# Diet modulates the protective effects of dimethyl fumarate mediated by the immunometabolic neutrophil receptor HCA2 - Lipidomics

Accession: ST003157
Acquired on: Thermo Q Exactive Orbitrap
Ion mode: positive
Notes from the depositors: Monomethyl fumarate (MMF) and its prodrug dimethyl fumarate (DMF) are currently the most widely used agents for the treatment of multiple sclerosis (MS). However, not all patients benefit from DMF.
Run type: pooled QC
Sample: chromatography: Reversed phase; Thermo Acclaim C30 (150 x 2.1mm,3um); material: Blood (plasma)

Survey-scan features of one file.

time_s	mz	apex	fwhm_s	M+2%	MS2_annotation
77	861.448	5.2e7	10	-
77	831.449	4.2e7	10	-
77	685.345	3.8e7	10	-
77	781.383	3.8e7	8	-
77	677.358	3.7e7	10	-
77	825.409	3.5e7	12	-
77	663.332	3.3e7	10	-
77	853.462	3.2e7	12	-
77	905.475	3.2e7	10	-
77	875.474	3.2e7	10	-
77	869.435	3.1e7	8	-
77	847.423	3.1e7	10	-
77	759.371	2.8e7	10	-
77	737.358	2.8e7	8	-
77	655.346	2.7e7	12	-
77	641.319	2.6e7	8	-
77	715.345	2.3e7	10	-
77	891.447	2.3e7	10	-
77	633.333	1.9e7	12	-
77	897.487	1.9e7	10	-
77	693.332	1.6e7	11	-
77	919.500	1.6e7	10	-
77	913.962	1.4e7	14	-
77	619.306	1.2e7	8	-
102	279.114	5.1e7	10	4
107	440.274	2.3e7	13	4	C20H43NO7P+
138	468.305	9.5e7	12	4
138	518.321	4.6e7	12	6
144	494.321	1.6e8	13	4
144	590.317	1.9e7	13	9
147	568.336	2.7e8	13	6
150	1111.663	2.4e7	13	23
150	1037.649	2.2e7	12	-
150	1013.650	2.0e7	12	-
150	1109.647	1.9e7	12	-
150	566.318	1.7e7	16	-
153	544.336	9.3e8	14	6
153	1087.665	1.1e8	11	24
153	1085.647	3.0e7	14	-
153	526.326	1.8e7	14	-
156	1063.666	1.7e8	15	18
161	520.337	1.6e9	14	5
161	1039.666	3.1e8	14	18
161	502.326	4.5e7	14	6
163	482.321	1.4e7	10	-
164	455.269	8.7e7	9	3
164	1061.647	5.7e7	12	-
166	542.318	4.3e7	13	-
170	508.336	1.4e7	12	-
171	1015.661	2.0e7	22	-
171	1037.646	1.4e7	10	-
173	546.351	1.8e8	14	6
173	1041.680	3.2e7	23	-
176	570.351	1.2e8	12	7
176	518.318	6.1e7	15	-
176	568.333	1.5e7	16	-
185	1013.648	6.2e7	22	-	C48H100N2NaO14P2+
189	496.337	1.8e9	14	4
189	991.667	4.2e8	14	19	C48H101N2O14P2+
189	478.326	5.4e7	14	5
189	1508.978	1.8e7	11	30
191	1024.725	3.2e7	14	12
191	572.367	1.2e7	16	-	LPC 22:4, C30H54NO7P [M+H]+
193	1017.682	1.7e8	14	17
193	1039.664	2.7e7	13	-
196	522.352	1.3e9	13	6
196	1043.697	1.8e8	13	21	C52H105N2O14P2+
196	529.396	1.7e8	13	6
196	1050.741	5.3e7	11	14
196	504.341	3.4e7	13	-
199	1065.678	5.2e7	13	23	C52H104N2NaO14P2+
204	544.333	4.7e7	16	-
204	703.790	1.3e7	13	-
206	645.089	1.7e7	19	-
206	659.764	1.7e7	16	-
206	674.439	1.5e7	16	-
209	548.367	4.7e7	14	5
209	914.590	2.3e7	16	-
209	630.413	1.8e7	16	-
209	936.603	1.5e7	19	-
212	870.564	3.5e7	17	-
212	892.577	2.8e7	19	-
212	615.738	1.5e7	17	-
215	848.551	3.6e7	17	-
215	482.357	3.0e7	14	4
215	826.538	3.0e7	17	-
218	510.352	5.3e7	14	4
218	804.526	2.3e7	17	-
218	782.513	1.5e7	17	-
223	616.172	2.6e7	19	9
223	508.373	1.6e7	11	-
233	546.350	1.5e8	13	6	C26H54NNaO7P+
237	1069.711	1.3e8	14	18	C52H108N2NaO14P2+
239	524.368	2.4e9	12	5	C26H55NO7P+
239	1047.729	4.7e8	9	21	C52H109N2O14P2+
239	506.358	5.6e7	12	-	C26H53NO6P+
239	1593.071	3.3e7	9	52
239	1593.574	1.9e7	7	-
239	1331.391	1.4e7	9	-
243	550.383	4.8e7	11	7	C28H57NO7P+
